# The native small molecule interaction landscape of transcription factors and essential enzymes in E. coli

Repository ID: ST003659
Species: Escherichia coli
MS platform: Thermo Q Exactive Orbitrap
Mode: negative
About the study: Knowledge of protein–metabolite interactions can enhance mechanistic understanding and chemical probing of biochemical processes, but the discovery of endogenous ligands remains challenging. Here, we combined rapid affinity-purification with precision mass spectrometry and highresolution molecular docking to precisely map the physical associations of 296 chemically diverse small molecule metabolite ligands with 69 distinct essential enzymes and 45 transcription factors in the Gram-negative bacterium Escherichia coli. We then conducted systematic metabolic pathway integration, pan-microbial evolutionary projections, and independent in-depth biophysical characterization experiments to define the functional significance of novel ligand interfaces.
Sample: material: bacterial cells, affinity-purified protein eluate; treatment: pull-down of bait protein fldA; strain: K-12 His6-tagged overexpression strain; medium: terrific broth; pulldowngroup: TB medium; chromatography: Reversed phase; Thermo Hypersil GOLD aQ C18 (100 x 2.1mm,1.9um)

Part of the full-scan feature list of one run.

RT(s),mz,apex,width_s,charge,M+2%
65,381.879,1.6e5,14,-,-
65,1085.629,1.6e5,8,-,-
65,812.739,1.6e5,9,-,-
65,1101.649,1.6e5,5,-,-
65,747.253,1.6e5,7,-,-
65,841.718,1.6e5,10,-,-
65,728.750,1.5e5,9,-,-
65,547.870,1.5e5,7,-,-
65,844.042,1.4e5,7,-,-
65,738.079,1.3e5,8,-,-
65,886.725,1.3e5,7,-,-
65,389.913,1.3e5,6,-,-
67,293.931,7.7e6,12,1,1
67,359.902,7.1e6,12,1,3
67,612.796,6.7e6,13,1,-
67,824.724,5.4e6,10,1,10
67,399.894,5.1e6,10,-,-
67,187.966,4.6e6,13,-,-
67,718.760,4.5e6,10,1,10
67,930.688,3.7e6,10,1,11
67,465.866,3.7e6,10,1,-
67,296.919,2.9e6,15,1,-
67,253.938,2.8e6,13,-,-
67,665.778,2.7e6,10,1,-
67,505.859,2.6e6,9,-,-
67,362.891,2.4e6,15,-,-
67,685.774,2.3e6,10,1,-
67,632.792,2.1e6,10,1,-
67,652.788,2.1e6,13,1,32
67,559.813,2.1e6,10,1,-
67,738.756,1.9e6,10,1,-
67,1036.652,1.7e6,9,1,18
67,402.883,1.6e6,16,-,-
67,771.742,1.6e6,9,1,-
67,758.752,1.4e6,12,1,27
67,791.738,1.4e6,9,1,-
67,468.854,1.3e6,14,-,-
67,908.705,1.2e6,10,1,-
67,844.720,1.1e6,9,1,-
67,427.889,1.1e6,10,-,-
67,1014.669,1.0e6,10,1,-
67,877.706,1.0e6,9,1,-
67,508.848,1.0e6,13,-,-
67,204.970,9.9e5,18,-,-
67,579.809,9.9e5,10,1,-
67,897.703,8.2e5,9,-,-
67,310.935,7.8e5,14,-,-
67,574.819,7.7e5,14,-,-
67,950.684,6.7e5,9,-,-
67,376.906,6.5e5,12,-,-
67,646.789,6.4e5,9,-,-
67,983.670,6.4e5,9,1,-
67,1116.637,6.4e5,10,-,-
67,970.679,6.4e5,12,1,36
67,680.784,6.1e5,9,-,-
67,270.942,6.1e5,16,-,-
67,168.972,6.0e5,22,-,-
67,699.772,5.8e5,9,-,-
67,533.854,5.8e5,9,-,-
67,751.259,5.7e5,7,-,-
67,864.715,5.6e5,10,1,49
67,150.961,5.4e5,19,-,-
67,614.813,5.2e5,9,-,-
67,333.923,5.2e5,10,-,-
67,1056.648,4.8e5,8,-,-
67,789.403,4.7e5,8,-,-
67,484.849,4.7e5,20,-,-
67,698.277,4.6e5,7,-,-
67,683.439,4.6e5,5,-,-
67,754.081,4.6e5,6,-,-
67,752.753,4.6e5,8,-,-
67,718.274,4.5e5,7,-,-
67,1003.666,4.5e5,10,-,-
67,786.749,4.5e5,8,-,-
67,998.675,4.3e5,7,-,-
67,873.377,4.3e5,8,-,-
67,573.847,4.3e5,9,-,-
67,613.297,4.2e5,10,-,-
67,860.045,4.2e5,8,-,-
67,719.261,4.2e5,9,-,-
67,1089.634,4.2e5,9,-,-
67,1142.615,4.1e5,9,-,-
67,696.777,4.1e5,10,-,-
67,838.055,4.1e5,8,-,-
67,771.256,3.9e5,8,-,-
67,732.091,3.9e5,6,-,-
67,767.412,3.9e5,6,-,-
67,805.735,3.8e5,8,-,-
67,666.280,3.8e5,10,-,-
67,707.768,3.8e5,7,-,-
67,895.367,3.7e5,7,-,-
67,824.238,3.6e5,7,-,-
67,825.225,3.6e5,7,-,-
67,686.275,3.6e5,10,2,-
67,258.942,3.5e5,14,-,-
67,1248.580,3.5e5,6,-,-
67,804.241,3.4e5,7,-,-
67,820.717,3.4e5,13,-,-
67,115.075,3.3e5,13,-,-
67,364.906,3.1e5,10,-,-
67,593.807,2.9e5,8,-,-
67,679.811,2.9e5,8,-,-
67,590.814,2.8e5,13,-,-
67,772.243,2.7e5,8,-,-
67,792.238,2.7e5,8,2,-
67,745.783,2.7e5,8,-,-
67,522.863,2.6e5,10,-,-
67,898.203,2.6e5,9,-,-
67,267.951,2.6e5,10,-,-
67,1144.631,2.6e5,8,-,-
67,858.717,2.6e5,9,-,-
67,851.747,2.5e5,8,-,-
67,730.776,2.4e5,8,-,-
67,271.949,2.4e5,9,-,-
67,910.206,2.4e5,6,-,-
67,1120.630,2.4e5,10,-,-
67,244.962,2.4e5,13,-,-
67,845.221,2.3e5,9,2,-
67,706.777,2.3e5,8,-,-
67,963.187,2.3e5,6,-,-
67,1141.644,2.2e5,6,-,-
67,1001.331,2.2e5,6,-,-
67,979.666,2.2e5,12,-,-
67,430.878,2.2e5,14,-,-
67,911.700,2.2e5,6,-,-
67,1162.612,2.2e5,8,-,-
67,878.207,2.1e5,7,2,-
67,588.834,2.1e5,9,-,-
67,645.295,2.1e5,7,-,-
67,813.732,2.1e5,7,-,-
67,892.707,2.1e5,7,-,-
67,338.929,2.0e5,12,-,-
67,1288.572,2.0e5,7,-,-
67,1195.597,1.9e5,7,-,-
67,749.761,1.9e5,10,-,-
67,282.940,1.9e5,10,-,-
67,855.724,1.9e5,8,-,-
67,580.311,1.9e5,8,2,-
67,628.827,1.9e5,10,-,-
67,673.793,1.8e5,5,1,-
67,336.911,1.8e5,13,-,-
67,378.922,1.8e5,9,-,-
67,931.191,1.7e5,8,-,-
67,683.767,1.7e5,9,-,-
67,825.394,1.7e5,7,-,-
67,1037.154,1.6e5,7,2,-
67,589.799,1.6e5,13,-,-
67,429.905,1.6e5,8,-,-
67,165.983,1.6e5,12,-,-
67,909.034,1.5e5,6,-,-
67,1070.647,1.5e5,7,-,-
67,293.176,1.5e5,16,-,-
67,536.842,1.4e5,10,-,-
67,929.716,1.4e5,5,-,-
67,587.863,1.4e5,5,-,-
67,401.910,1.4e5,7,-,-
67,643.797,1.3e5,9,-,-
67,1354.545,1.3e5,7,-,-
67,252.954,1.3e5,7,-,-
68,190.954,3.3e6,21,-,-
68,256.926,2.2e6,19,-,-
68,184.967,2.1e6,31,-,-
68,166.956,1.6e6,23,-,-
68,144.974,1.2e6,13,-,-
68,802.740,1.1e6,9,1,-
68,230.947,9.2e5,21,-,-
68,368.383,5.5e5,12,2,-
68,482.871,2.9e5,12,-,-
68,601.805,2.7e5,10,-,-
68,860.700,2.7e5,16,-,-
68,560.315,2.5e5,13,-,-
68,808.721,2.1e5,9,-,-
68,966.009,1.9e5,8,-,-
68,408.883,1.9e5,8,-,-
68,128.979,1.7e5,13,-,-
68,1032.645,1.7e5,10,-,-
68,196.966,1.6e5,12,-,-
68,622.787,1.5e5,12,-,-
68,470.871,1.4e5,12,-,-
69,546.824,3.9e6,14,1,-
69,641.775,6.7e5,15,-,-
69,694.757,5.5e5,14,1,-
69,661.771,5.4e5,14,-,-
69,714.753,4.1e5,13,-,-
69,416.899,4.0e5,13,-,-
69,692.781,4.0e5,13,-,-
69,767.734,3.4e5,13,-,-
69,633.293,3.3e5,10,2,-
69,873.702,3.0e5,10,-,-
70,400.867,1.6e7,18,1,2
70,228.931,1.6e7,21,1,2
70,162.959,1.5e7,25,1,1
70,334.896,1.4e7,20,1,2
70,268.924,8.3e6,21,1,-
70,440.860,5.8e6,18,1,3
70,294.903,5.3e6,20,1,-
70,367.881,5.1e6,16,1,-
70,122.966,4.7e6,24,-,-
70,347.885,4.2e6,15,1,-
70,188.938,4.1e6,25,1,-
70,506.831,3.9e6,18,1,-
70,206.949,1.6e6,25,-,-
70,140.977,1.6e6,28,-,-
70,312.914,1.5e6,20,-,-
70,480.852,1.2e6,18,-,-
70,453.849,7.2e5,13,-,-
70,401.369,6.2e5,13,-,-
70,670.754,5.5e5,20,-,-
70,555.806,5.5e5,14,-,-
70,526.828,4.8e5,12,-,-
70,314.899,4.8e5,16,-,-
70,588.793,4.3e5,15,-,-
70,429.846,3.8e5,20,-,-
70,348.387,3.8e5,16,2,-
70,323.882,3.2e5,18,-,-
70,630.784,3.1e5,13,-,-
70,387.878,3.1e5,12,-,-
70,277.924,2.7e5,18,-,-
70,354.892,2.3e5,11,-,-
70,542.808,2.3e5,23,-,-
70,119.052,1.7e5,16,-,-
70,575.803,1.5e5,14,-,-
70,463.840,1.4e5,7,-,-
71,202.952,1.2e6,24,-,-
71,370.872,7.5e5,25,-,-
71,396.861,6.9e5,20,-,-
71,449.843,5.9e5,21,-,-
71,608.789,4.4e5,14,-,-
71,482.829,3.6e5,18,-,-
71,648.772,2.3e5,18,-,-
71,604.782,2.3e5,21,-,-
71,389.876,1.9e5,15,-,-
71,246.942,1.5e5,13,-,-
72,272.921,3.4e5,26,-,-
72,330.880,2.7e5,28,-,-
72,384.875,1.3e5,15,-,-
74,436.844,7.1e5,23,-,-
74,376.864,6.3e5,20,-,-
75,304.900,4.7e5,30,-,-
75,343.896,2.5e5,18,-,-
75,476.836,2.0e5,22,-,-
75,187.954,1.8e5,22,-,-
75,238.928,1.5e5,23,-,-
76,165.040,5.3e5,43,-,-
76,211.952,2.2e5,15,-,-
76,171.959,1.9e5,21,-,-
76,227.947,1.7e5,19,-,-
76,237.931,1.5e5,17,-,-
77,293.920,1.6e5,15,-,-
78,134.893,1.7e6,17,-,-
78,135.893,2.0e5,15,-,-
90,177.076,1.6e5,26,-,-
92,156.029,2.0e5,27,-,-
92,231.087,1.5e5,23,-,-
92,214.108,1.3e5,17,-,-
93,200.092,2.1e5,25,-,-
93,215.092,1.3e5,34,-,-
202,198.040,3.0e5,18,1,-
208,170.081,5.4e5,20,1,-
208,277.129,2.8e5,20,1,-
208,168.029,1.6e5,23,-,-
209,126.091,2.0e5,22,-,-
216,152.034,3.0e5,14,1,-
222,228.123,3.3e5,12,1,-
232,335.171,1.7e5,13,1,-
239,140.107,1.9e5,19,1,-
241,184.097,6.3e5,20,1,-
254,243.160,1.8e5,8,1,-
266,130.050,2.8e5,426,-,-
276,232.924,1.4e5,141,-,-
289,193.099,1.6e5,8,-,-
313,242.176,1.2e6,6,1,-
313,133.013,1.9e5,195,-,-
314,170.977,2.6e5,267,-,-
319,216.853,3.7e5,24,-,-
327,194.905,5.4e6,119,-,-
327,195.905,9.1e5,119,1,-
327,192.910,2.9e5,114,-,-
327,133.068,2.7e5,11,-,-
332,311.186,1.4e5,6,-,-
350,159.083,8.5e5,15,1,5
350,162.959,1.5e5,38,-,-
351,228.931,1.3e5,36,-,-
362,167.052,1.7e5,113,1,-
364,172.957,1.1e6,241,-,-
365,157.122,1.5e6,16,1,-
365,154.946,6.0e5,221,-,-
377,272.883,9.8e5,40,-,-
377,294.831,2.0e5,57,1,-
377,350.860,1.4e5,39,1,-
380,227.165,2.2e5,9,1,-
380,217.853,1.5e5,75,-,-
384,114.933,2.8e5,67,-,-
385,120.065,2.3e5,440,-,-
390,116.927,1.0e7,123,-,-
390,293.176,8.0e5,10,1,-
390,196.902,2.2e5,119,-,-
390,273.883,1.8e5,45,-,-
391,117.927,1.3e6,77,-,-
391,240.870,1.0e6,59,-,-
391,171.138,8.2e5,12,1,-
391,238.869,7.0e5,59,-,-
391,237.871,6.7e5,59,-,-
391,234.872,6.0e5,59,-,-
391,242.872,4.4e5,59,-,-
391,239.871,3.7e5,59,-,-
391,236.870,3.6e5,59,-,-
391,118.926,3.4e5,68,-,-
391,309.170,1.4e5,10,1,-
397,221.121,3.8e5,9,-,-
400,355.204,1.3e5,6,-,-
402,185.154,2.4e5,11,-,-
402,313.238,1.7e5,6,-,-
406,221.121,2.0e6,5,1,-
410,447.134,2.5e5,7,1,-
411,199.169,2.0e6,7,1,-
412,165.040,1.5e6,11,1,6
412,193.071,1.3e6,7,1,5
412,149.008,3.3e5,15,-,-
412,194.071,1.3e5,7,-,-
414,279.917,4.6e5,6,-,-
414,270.207,2.5e5,7,-,-
414,166.039,1.5e5,11,-,-
415,156.894,5.4e5,108,-,-
415,412.966,5.4e5,6,-,-
415,368.976,4.2e5,6,-,-
415,161.893,3.8e5,107,-,-
415,161.912,2.5e5,64,-,-
415,444.972,1.8e5,5,-,-
415,277.144,1.4e5,9,-,-
415,350.896,1.4e5,5,-,-
415,281.143,1.3e5,12,-,-
415,125.899,1.3e5,11,-,-
420,213.185,4.7e5,9,1,-
421,121.065,5.3e5,17,1,-
421,299.259,1.9e5,7,-,-
422,159.893,5.7e5,108,-,-
422,494.969,1.3e5,6,-,-
423,162.892,9.4e5,107,-,-
423,158.892,3.5e5,107,-,-
425,164.894,3.5e5,108,-,-
426,160.892,6.4e5,108,-,-
426,339.290,1.4e5,6,-,-
428,227.201,9.5e6,5,1,1
430,341.280,1.6e5,6,-,-
431,184.983,1.2e6,6,-,-
431,160.060,1.3e5,284,-,-
432,123.901,3.9e5,102,-,-
432,226.181,3.6e5,10,-,-
432,125.899,1.4e5,18,-,-
433,361.205,3.4e5,5,-,-
433,120.995,2.1e5,5,-,-
436,265.147,1.4e8,6,1,4
436,239.059,7.1e6,6,1,10
436,223.028,4.5e6,6,1,9
436,297.152,3.5e6,7,1,-
436,648.418,2.4e6,5,1,-
436,365.072,1.9e6,6,1,-
436,240.058,9.5e5,6,1,-
436,224.027,6.2e5,6,-,-
436,553.284,3.8e5,5,-,-
436,594.962,2.8e5,6,-,-
436,253.217,2.8e5,7,1,-
436,408.205,2.5e5,6,-,-
436,671.440,2.5e5,8,-,-
436,466.247,1.4e5,8,-,-
436,452.232,1.4e5,6,-,-
436,445.258,1.4e5,6,-,-
436,305.140,1.3e5,6,-,-
437,241.217,3.2e6,7,1,-
438,439.112,2.0e5,11,1,-
439,134.893,2.3e6,106,-,-
439,136.890,7.4e5,80,-,-
439,135.893,2.9e5,78,-,-
439,180.841,2.7e5,42,-,-
439,178.843,2.5e5,46,-,-
439,195.905,2.0e5,14,-,-
439,397.332,1.6e5,6,-,-
439,453.285,1.4e5,6,-,-
440,265.108,1.9e6,5,1,-
440,321.174,1.4e6,5,1,7
440,194.905,1.4e6,14,-,-
440,216.853,7.0e5,24,-,-
440,385.165,5.7e5,5,1,-
440,145.049,5.4e5,6,-,-
440,272.883,4.1e5,7,1,-
440,431.170,3.8e5,5,1,-
440,119.049,2.9e5,5,-,-
440,485.090,2.6e5,5,-,-
440,585.016,2.2e5,5,1,-
440,412.176,1.5e5,5,-,-
440,175.075,1.4e5,5,-,-
442,271.227,2.1e5,7,-,-
442,165.073,1.9e5,29,-,-
442,279.232,1.9e5,7,1,-
442,497.311,1.4e5,6,-,-
443,311.168,5.7e6,8,1,5
443,541.337,1.5e5,6,-,-
444,279.163,2.5e5,6,-,-
445,309.174,5.9e5,5,-,-
